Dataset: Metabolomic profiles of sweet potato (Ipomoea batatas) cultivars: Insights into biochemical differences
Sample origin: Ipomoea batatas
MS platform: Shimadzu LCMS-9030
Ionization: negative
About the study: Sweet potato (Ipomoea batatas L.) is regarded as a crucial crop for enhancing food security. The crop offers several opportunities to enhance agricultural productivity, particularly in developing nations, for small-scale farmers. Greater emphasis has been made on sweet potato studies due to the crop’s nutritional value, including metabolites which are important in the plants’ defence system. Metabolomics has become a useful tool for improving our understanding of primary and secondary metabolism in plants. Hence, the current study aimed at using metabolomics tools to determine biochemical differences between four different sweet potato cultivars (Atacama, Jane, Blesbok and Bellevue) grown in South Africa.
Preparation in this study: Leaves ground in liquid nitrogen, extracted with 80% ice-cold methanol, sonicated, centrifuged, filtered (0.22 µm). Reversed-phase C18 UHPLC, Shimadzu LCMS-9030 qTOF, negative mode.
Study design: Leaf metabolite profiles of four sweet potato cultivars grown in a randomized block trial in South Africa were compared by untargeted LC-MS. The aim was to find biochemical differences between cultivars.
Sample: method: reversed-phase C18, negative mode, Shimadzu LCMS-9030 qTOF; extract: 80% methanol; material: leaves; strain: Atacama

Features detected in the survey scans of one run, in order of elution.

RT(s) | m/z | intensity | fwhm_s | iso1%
192 | 707.6107 | 1.3e3 | 4 | -
192 | 710.0893 | 1.3e3 | 11 | -
192 | 702.1218 | 1.3e3 | 10 | -
192 | 453.0603 | 1.2e3 | 14 | -
192 | 354.7464 | 1.1e3 | 11 | -
192 | 354.5643 | 9.8e2 | 5 | -
192 | 353.3894 | 2.4e3 | 6 | 96
192 | 354.3446 | 1.5e3 | 15 | -
192 | 391.0566 | 1.2e3 | 2 | -
192 | 709.3305 | 1.1e3 | 7 | -
192 | 709.4926 | 1.1e3 | 8 | -
192 | 557.0945 | 1.0e3 | 18 | 44
192 | 173.0452 | 3.1e3 | 10 | -
192 | 353.4850 | 2.7e3 | 14 | -
192 | 708.7680 | 2.1e3 | 9 | 54
192 | 711.0668 | 1.5e3 | 5 | -
192 | 710.2782 | 9.6e2 | 4 | -
192 | 708.9908 | 3.2e3 | 1 | -
192 | 709.0526 | 2.7e3 | 3 | 35
192 | 353.5976 | 2.6e3 | 6 | -
192 | 708.9022 | 2.1e3 | 8 | 67
192 | 353.3304 | 1.8e3 | 9 | -
193 | 723.1776 | 1.2e3 | 11 | -
193 | 354.7886 | 1.1e3 | 10 | -
193 | 749.1551 | 2.8e3 | 17 | -
193 | 715.1704 | 1.9e3 | 18 | -
193 | 481.0016 | 1.6e3 | 20 | -
193 | 354.4836 | 1.3e3 | 19 | -
193 | 680.1389 | 4.3e3 | 9 | 29
193 | 556.5919 | 1.5e3 | 16 | -
193 | 354.3255 | 1.4e3 | 14 | 71
193 | 709.4068 | 1.3e3 | 7 | 66
193 | 709.5893 | 1.1e3 | 7 | -
193 | 709.4510 | 1.0e3 | 11 | -
194 | 452.0633 | 3.5e3 | 16 | -
194 | 708.3916 | 1.8e3 | 7 | -
194 | 353.9430 | 1.8e3 | 10 | -
194 | 354.3659 | 1.8e3 | 15 | -
194 | 354.2084 | 1.6e3 | 20 | -
194 | 750.1578 | 1.4e3 | 10 | -
194 | 707.7453 | 2.2e3 | 7 | -
194 | 353.8320 | 1.8e3 | 8 | -
194 | 354.3018 | 1.5e3 | 19 | -
194 | 707.6464 | 1.3e3 | 4 | -
194 | 353.9237 | 1.2e3 | 6 | -
194 | 660.1591 | 2.8e3 | 9 | -
194 | 353.4579 | 2.3e3 | 11 | -
194 | 354.7198 | 1.2e3 | 16 | -
194 | 710.0574 | 1.1e3 | 1 | 60
194 | 708.1132 | 2.0e3 | 1 | -
194 | 707.9606 | 2.0e3 | 2 | -
194 | 708.8348 | 1.7e3 | 6 | 63
194 | 707.1056 | 1.7e3 | 2 | -
194 | 709.0872 | 1.7e3 | 11 | -
194 | 436.0736 | 1.6e3 | 19 | -
194 | 391.0440 | 1.1e3 | 1 | -
194 | 353.5540 | 2.7e3 | 11 | -
194 | 354.2549 | 1.1e3 | 12 | -
195 | 708.4017 | 1.7e3 | 2 | -
195 | 354.6896 | 1.4e3 | 13 | -
195 | 353.5776 | 2.1e3 | 8 | -
195 | 747.1440 | 1.1e3 | 15 | -
196 | 498.0108 | 1.4e3 | 11 | -
196 | 391.0506 | 1.2e3 | 1 | -
196 | 707.6664 | 1.1e3 | 2 | -
196 | 710.1246 | 1.1e3 | 2 | -
196 | 467.1214 | 9.9e2 | 4 | -
196 | 379.5442 | 1.1e3 | 18 | -
196 | 465.0760 | 2.2e3 | 22 | -
196 | 352.0770 | 1.2e3 | 14 | -
196 | 708.0097 | 2.0e3 | 2 | -
196 | 354.0567 | 1.1e3 | 2 | -
197 | 707.8291 | 1.5e3 | 1 | -
197 | 391.0441 | 1.4e3 | 1 | -
197 | 567.5833 | 1.0e3 | 7 | 60
197 | 708.3756 | 1.4e3 | 1 | -
197 | 707.9586 | 1.7e3 | 1 | -
197 | 708.1267 | 1.3e3 | 3 | -
198 | 353.4153 | 9.8e2 | 2 | -
198 | 407.0075 | 1.6e3 | 25 | -
198 | 484.1040 | 1.4e3 | 5 | -
199 | 411.0469 | 3.4e3 | 10 | -
199 | 351.0723 | 3.2e3 | 17 | -
199 | 452.0054 | 3.3e3 | 26 | -
199 | 443.0576 | 2.5e3 | 9 | -
199 | 633.1509 | 1.2e3 | 6 | -
199 | 422.0791 | 4.0e3 | 12 | -
199 | 376.0736 | 2.1e3 | 27 | -
200 | 423.0869 | 2.0e3 | 4 | -
200 | 367.1036 | 1.2e3 | 6 | -
200 | 303.0545 | 2.7e3 | 7 | -
200 | 532.1187 | 1.6e3 | 5 | -
200 | 683.1865 | 1.2e3 | 10 | -
200 | 391.0439 | 1.2e3 | 4 | -
201 | 413.0446 | 1.5e3 | 7 | -
201 | 416.0840 | 1.0e3 | 15 | -
201 | 503.1412 | 1.1e3 | 7 | -
202 | 383.0080 | 1.5e3 | 10 | -
202 | 511.1096 | 1.1e3 | 9 | -
202 | 599.1991 | 1.0e3 | 6 | -
202 | 467.1601 | 4.1e3 | 6 | 28
202 | 353.2233 | 1.3e3 | 7 | -
203 | 191.0179 | 3.6e3 | 5 | -
203 | 579.2300 | 1.0e3 | 5 | -
203 | 455.1028 | 3.0e3 | 5 | -
203 | 423.0946 | 2.0e3 | 4 | -
203 | 330.0946 | 1.8e3 | 6 | -
203 | 556.1679 | 1.7e3 | 4 | 42
203 | 413.1664 | 1.0e3 | 7 | -
203 | 491.6464 | 1.2e3 | 4 | -
204 | 509.1305 | 1.2e3 | 5 | -
204 | 417.1407 | 9.9e2 | 5 | -
204 | 411.1275 | 1.7e3 | 4 | -
204 | 417.5885 | 9.8e2 | 12 | -
204 | 443.1927 | 2.5e3 | 4 | -
204 | 427.0886 | 1.5e3 | 5 | -
204 | 293.1242 | 1.2e3 | 6 | -
204 | 512.1497 | 9.6e2 | 4 | -
205 | 157.0502 | 1.6e3 | 4 | -
205 | 337.0936 | 1.1e3 | 3 | -
205 | 717.1659 | 1.8e3 | 4 | 40
205 | 459.1510 | 1.7e3 | 4 | -
205 | 515.1395 | 1.1e3 | 3 | -
205 | 570.1220 | 9.9e2 | 4 | -
205 | 409.0758 | 3.2e3 | 4 | 24
205 | 511.1461 | 2.9e3 | 4 | -
206 | 486.9996 | 1.0e3 | 9 | -
206 | 281.0694 | 9.9e2 | 6 | -
206 | 473.1295 | 9.8e2 | 3 | -
206 | 357.1192 | 1.6e3 | 5 | -
206 | 501.1315 | 1.1e3 | 4 | -
206 | 657.1653 | 1.5e3 | 5 | -
206 | 429.1439 | 1.4e3 | 4 | -
206 | 467.0159 | 1.9e3 | 6 | -
206 | 429.0140 | 1.1e3 | 5 | -
207 | 705.0997 | 1.9e3 | 5 | 35
207 | 669.1491 | 1.7e3 | 3 | -
207 | 651.1545 | 1.0e3 | 4 | -
207 | 364.0790 | 1.3e3 | 4 | -
208 | 467.1237 | 2.7e3 | 5 | 25
208 | 315.1083 | 1.3e3 | 5 | -
208 | 595.1306 | 9.8e2 | 4 | -
208 | 466.0205 | 3.3e3 | 6 | -
208 | 329.0509 | 1.3e3 | 3 | -
208 | 389.0226 | 1.1e3 | 4 | -
208 | 207.0509 | 1.0e3 | 6 | -
208 | 544.0493 | 2.4e3 | 4 | 38
208 | 436.0133 | 1.3e3 | 5 | -
208 | 306.2193 | 1.1e3 | 5 | -
208 | 421.9981 | 1.1e3 | 4 | -
208 | 305.5022 | 1.7e3 | 4 | -
209 | 370.0865 | 2.2e3 | 5 | -
209 | 655.1124 | 2.2e3 | 4 | 45
209 | 649.1005 | 1.8e3 | 4 | -
209 | 429.9350 | 1.7e3 | 2 | -
209 | 395.0395 | 1.7e3 | 4 | -
209 | 664.0605 | 1.6e3 | 3 | -
209 | 431.9332 | 1.4e3 | 2 | -
209 | 961.1913 | 1.4e3 | 3 | 53
209 | 697.1397 | 1.3e3 | 3 | 33
209 | 306.5871 | 1.1e3 | 5 | -
209 | 306.2800 | 1.1e3 | 5 | -
209 | 197.8077 | 1.0e3 | 2 | -
209 | 675.1610 | 2.7e3 | 4 | 36
209 | 662.1307 | 1.6e3 | 6 | -
209 | 305.7011 | 1.6e3 | 3 | -
209 | 513.9300 | 1.6e3 | 3 | -
209 | 665.0665 | 1.5e3 | 3 | -
209 | 305.9676 | 1.4e3 | 4 | 78
209 | 306.2579 | 1.3e3 | 5 | -
209 | 305.8225 | 1.1e3 | 3 | -
209 | 306.2386 | 9.7e2 | 5 | -
209 | 305.4387 | 2.9e3 | 4 | -
209 | 305.4617 | 2.3e3 | 1 | -
209 | 305.2959 | 2.3e3 | 4 | -
209 | 371.0965 | 1.9e3 | 5 | -
209 | 225.0609 | 1.7e3 | 4 | -
209 | 404.9950 | 1.6e3 | 4 | -
209 | 306.1756 | 1.5e3 | 5 | 63
209 | 515.9271 | 1.4e3 | 3 | -
209 | 306.6515 | 1.1e3 | 3 | -
210 | 305.7202 | 1.9e3 | 3 | -
210 | 306.1986 | 1.5e3 | 5 | 56
210 | 305.8019 | 1.4e3 | 2 | 62
210 | 306.3955 | 1.1e3 | 5 | -
210 | 309.0722 | 1.0e3 | 5 | -
210 | 305.8670 | 1.0e3 | 4 | -
210 | 477.9534 | 3.9e3 | 3 | 24
210 | 305.5994 | 2.1e3 | 2 | -
210 | 305.5253 | 1.6e3 | 4 | -
210 | 305.3873 | 1.0e3 | 2 | -
210 | 305.6381 | 1.9e3 | 5 | -
210 | 305.8463 | 1.5e3 | 3 | -
210 | 306.6127 | 9.6e2 | 5 | -
210 | 305.4138 | 2.0e3 | 4 | -
210 | 441.9765 | 1.3e3 | 5 | -
210 | 306.3436 | 1.1e3 | 5 | -
210 | 225.1130 | 1.0e3 | 4 | -
210 | 636.1371 | 2.2e3 | 5 | -
210 | 463.1461 | 1.8e3 | 5 | -
210 | 964.2358 | 1.5e3 | 3 | -
210 | 306.3672 | 1.4e3 | 5 | 59
210 | 697.1237 | 1.2e3 | 3 | -
211 | 457.1352 | 1.5e3 | 5 | -
211 | 305.3129 | 1.2e3 | 3 | -
211 | 697.1144 | 1.2e3 | 1 | -
211 | 712.0774 | 1.8e3 | 3 | -
211 | 713.0835 | 1.3e3 | 5 | 48
211 | 437.0418 | 1.0e3 | 5 | -
211 | 909.2118 | 1.0e3 | 8 | -
212 | 515.1213 | 1.5e3 | 4 | -
212 | 909.2295 | 1.0e3 | 3 | -
212 | 979.2373 | 3.9e3 | 3 | 50
212 | 703.1308 | 2.2e3 | 3 | 38
212 | 933.2278 | 2.2e3 | 4 | 49
212 | 951.2433 | 3.5e3 | 4 | 46
212 | 356.0990 | 1.6e3 | 5 | -
212 | 745.1395 | 1.0e3 | 3 | -
212 | 680.1393 | 1.0e3 | 4 | -
212 | 453.0132 | 2.9e3 | 5 | -
212 | 760.0968 | 1.8e3 | 3 | 66
212 | 354.2081 | 1.2e3 | 4 | -
212 | 353.4991 | 1.0e3 | 1 | -
212 | 421.0755 | 4.2e3 | 6 | 27
212 | 452.0053 | 2.3e3 | 5 | -
212 | 393.1768 | 1.3e3 | 11 | -
213 | 357.0832 | 1.4e3 | 5 | -
213 | 435.0704 | 2.4e3 | 6 | -
213 | 751.1486 | 1.3e3 | 3 | -
213 | 411.0463 | 1.2e3 | 4 | -
213 | 451.0611 | 4.2e3 | 5 | -
213 | 733.1614 | 2.8e3 | 4 | 47
213 | 715.1694 | 1.8e3 | 4 | 49
213 | 461.1662 | 1.1e3 | 5 | -
213 | 335.0776 | 3.6e3 | 5 | 19
213 | 443.0578 | 1.3e3 | 6 | -
213 | 575.1409 | 1.2e3 | 5 | -
214 | 382.1147 | 3.7e3 | 4 | 33
214 | 423.0923 | 1.1e3 | 9 | -
214 | 465.0750 | 1.1e3 | 5 | -
214 | 336.1092 | 2.2e3 | 3 | -
214 | 516.1430 | 1.4e3 | 4 | -
214 | 557.1523 | 1.3e3 | 4 | -
214 | 816.1704 | 1.2e3 | 15 | -
214 | 314.0740 | 1.1e3 | 5 | -
214 | 269.0818 | 1.1e3 | 5 | -
214 | 601.1421 | 1.1e3 | 4 | -
214 | 305.1971 | 9.8e2 | 2 | -
214 | 404.1503 | 4.0e3 | 5 | 24
214 | 353.5539 | 1.5e3 | 2 | -
214 | 459.1513 | 1.5e3 | 9 | 43
214 | 353.4829 | 1.2e3 | 2 | -
214 | 614.1381 | 1.2e3 | 3 | -
215 | 885.2106 | 3.1e3 | 11 | -
215 | 385.1506 | 1.9e3 | 4 | -
215 | 359.0765 | 1.3e3 | 5 | -
215 | 901.1704 | 1.2e3 | 8 | -
215 | 428.1494 | 1.0e3 | 4 | -
215 | 709.1418 | 9.9e2 | 2 | -
215 | 515.1400 | 4.4e3 | 4 | -
215 | 713.1692 | 2.9e3 | 5 | 41
215 | 622.1255 | 1.4e3 | 5 | -
215 | 763.2436 | 1.2e3 | 5 | -
215 | 613.1354 | 2.3e3 | 4 | -
215 | 393.0388 | 1.7e3 | 5 | -
215 | 509.1312 | 1.6e3 | 5 | -
215 | 373.0929 | 1.3e3 | 4 | -
215 | 223.0282 | 3.0e3 | 7 | -
215 | 840.2058 | 1.7e3 | 8 | -
215 | 549.1214 | 1.0e3 | 6 | -
215 | 650.1524 | 3.6e3 | 4 | 59
215 | 274.0721 | 3.2e3 | 6 | -
215 | 447.0638 | 1.7e3 | 6 | -
216 | 627.1032 | 9.7e2 | 8 | -
216 | 547.1103 | 3.5e3 | 6 | 36
216 | 585.6312 | 2.6e3 | 7 | 68
216 | 447.1514 | 2.6e3 | 4 | -
216 | 825.2088 | 1.5e3 | 4 | -
216 | 745.2348 | 1.2e3 | 6 | -
216 | 729.2634 | 1.0e3 | 3 | -
216 | 737.1406 | 9.8e2 | 6 | -
216 | 469.0463 | 2.0e3 | 7 | -
216 | 652.1688 | 1.6e3 | 4 | -
216 | 437.1134 | 1.1e3 | 3 | -
216 | 391.1405 | 1.1e3 | 4 | -
217 | 323.0412 | 2.5e3 | 4 | 21
217 | 887.2241 | 1.9e3 | 11 | -
217 | 826.2194 | 1.9e3 | 4 | 70
217 | 629.0690 | 1.8e3 | 7 | -
217 | 703.1524 | 2.2e3 | 6 | -
217 | 891.1974 | 2.0e3 | 7 | -
217 | 889.1832 | 1.7e3 | 7 | -
217 | 437.1463 | 1.5e3 | 3 | -
217 | 586.6347 | 1.3e3 | 6 | -
217 | 246.0772 | 1.1e3 | 5 | -
217 | 805.1303 | 1.1e3 | 3 | 66
217 | 295.0496 | 2.6e3 | 5 | -
217 | 699.1613 | 2.1e3 | 5 | 44
217 | 423.1336 | 1.7e3 | 4 | -
217 | 471.1138 | 1.5e3 | 2 | -
217 | 888.2289 | 1.1e3 | 10 | -
217 | 499.1072 | 1.5e3 | 6 | -
217 | 435.1021 | 1.3e3 | 3 | -
217 | 399.1303 | 1.2e3 | 4 | -
217 | 514.1380 | 1.1e3 | 2 | -
217 | 389.0887 | 1.1e3 | 5 | -
218 | 769.2061 | 3.9e3 | 4 | 38
218 | 551.1778 | 2.7e3 | 7 | 33
218 | 295.0827 | 2.1e3 | 5 | 24
218 | 137.0240 | 1.1e3 | 4 | -
218 | 425.1427 | 9.9e2 | 4 | -
218 | 875.2189 | 3.2e3 | 5 | -
218 | 383.0990 | 2.1e3 | 5 | 31
218 | 815.1702 | 2.0e3 | 15 | -
218 | 433.2087 | 1.3e3 | 5 | -
218 | 507.1290 | 1.3e3 | 4 | -
218 | 689.1369 | 1.1e3 | 7 | -
218 | 563.0874 | 9.9e2 | 5 | -
218 | 433.0967 | 4.0e3 | 6 | -
218 | 609.1429 | 2.0e3 | 8 | 48
218 | 487.0912 | 1.5e3 | 4 | -
218 | 471.1015 | 1.4e3 | 2 | -
218 | 597.1270 | 1.3e3 | 5 | -
218 | 557.0616 | 1.2e3 | 4 | -
218 | 593.1481 | 1.2e3 | 3 | -
218 | 434.6058 | 2.6e3 | 7 | -
218 | 717.1441 | 2.2e3 | 8 | 46
218 | 423.1411 | 1.8e3 | 3 | -
218 | 487.1268 | 1.7e3 | 5 | 34
218 | 445.1320 | 1.4e3 | 3 | -
218 | 569.1236 | 1.3e3 | 6 | 52
218 | 409.0783 | 1.3e3 | 5 | -
219 | 351.1297 | 1.3e3 | 5 | -
219 | 438.1351 | 1.3e3 | 3 | -
219 | 499.6099 | 1.3e3 | 8 | -
219 | 411.1329 | 1.2e3 | 4 | -
219 | 797.3234 | 1.1e3 | 3 | -
219 | 704.1574 | 1.0e3 | 3 | -
219 | 229.9712 | 9.6e2 | 8 | -
219 | 433.5984 | 2.2e3 | 5 | -
219 | 727.1513 | 1.3e3 | 4 | -
219 | 892.2018 | 1.3e3 | 4 | -
219 | 527.1021 | 1.1e3 | 2 | -
219 | 498.6044 | 2.2e3 | 7 | -
219 | 775.3409 | 1.5e3 | 2 | -
219 | 545.1345 | 9.9e2 | 2 | -
219 | 643.0445 | 2.9e3 | 6 | 31
219 | 485.1373 | 2.1e3 | 5 | -
220 | 692.1623 | 1.9e3 | 7 | -
220 | 733.1649 | 1.3e3 | 7 | -
220 | 556.1335 | 1.2e3 | 7 | 52
220 | 493.0995 | 9.8e2 | 5 | -
220 | 522.1101 | 1.0e3 | 2 | -
220 | 569.6258 | 9.8e2 | 3 | -
220 | 425.1127 | 4.0e3 | 6 | 27
220 | 523.1195 | 1.8e3 | 9 | -
220 | 265.0101 | 1.6e3 | 6 | -
220 | 691.1490 | 2.0e3 | 10 | -
220 | 555.1118 | 1.7e3 | 8 | -
220 | 491.1408 | 1.7e3 | 3 | -
220 | 319.1400 | 1.4e3 | 4 | -
220 | 818.1732 | 2.6e3 | 6 | -
220 | 571.0772 | 2.0e3 | 4 | 38
220 | 471.1521 | 1.6e3 | 8 | -
220 | 379.0670 | 1.5e3 | 3 | -
220 | 370.0864 | 1.5e3 | 4 | -
221 | 473.1302 | 3.9e3 | 4 | 25
221 | 601.1448 | 3.0e3 | 5 | -
221 | 407.1093 | 9.8e2 | 6 | -
221 | 307.0679 | 1.9e3 | 4 | -
221 | 886.2138 | 1.5e3 | 12 | -
221 | 435.0937 | 1.4e3 | 7 | -
221 | 439.0855 | 1.1e3 | 4 | -
221 | 725.1762 | 9.7e2 | 6 | -
221 | 755.2781 | 9.6e2 | 2 | -
221 | 727.2468 | 2.1e3 | 5 | -
221 | 965.2573 | 1.9e3 | 6 | 62
221 | 483.1176 | 1.7e3 | 7 | -
221 | 841.2112 | 1.6e3 | 4 | -
221 | 819.1785 | 1.5e3 | 7 | -
221 | 631.0416 | 1.4e3 | 9 | -
221 | 630.0342 | 1.2e3 | 4 | -
221 | 866.1925 | 1.2e3 | 8 | -
221 | 547.1454 | 3.7e3 | 2 | -
221 | 824.2022 | 2.9e3 | 5 | -
221 | 871.2229 | 2.5e3 | 13 | -
221 | 899.2260 | 2.3e3 | 8 | -
221 | 951.2418 | 2.0e3 | 5 | 63
221 | 365.1822 | 1.7e3 | 4 | -
221 | 643.1079 | 1.5e3 | 2 | -
221 | 721.1612 | 1.2e3 | 12 | -
221 | 602.1482 | 1.1e3 | 2 | -
221 | 813.1926 | 9.6e2 | 4 | -
222 | 239.0927 | 1.8e3 | 4 | -
222 | 207.0510 | 1.6e3 | 4 | -
222 | 782.1938 | 1.1e3 | 3 | -
222 | 469.0816 | 3.9e3 | 5 | 34
222 | 933.2308 | 2.2e3 | 4 | -
222 | 514.1347 | 1.7e3 | 3 | -
222 | 598.0814 | 1.2e3 | 6 | -
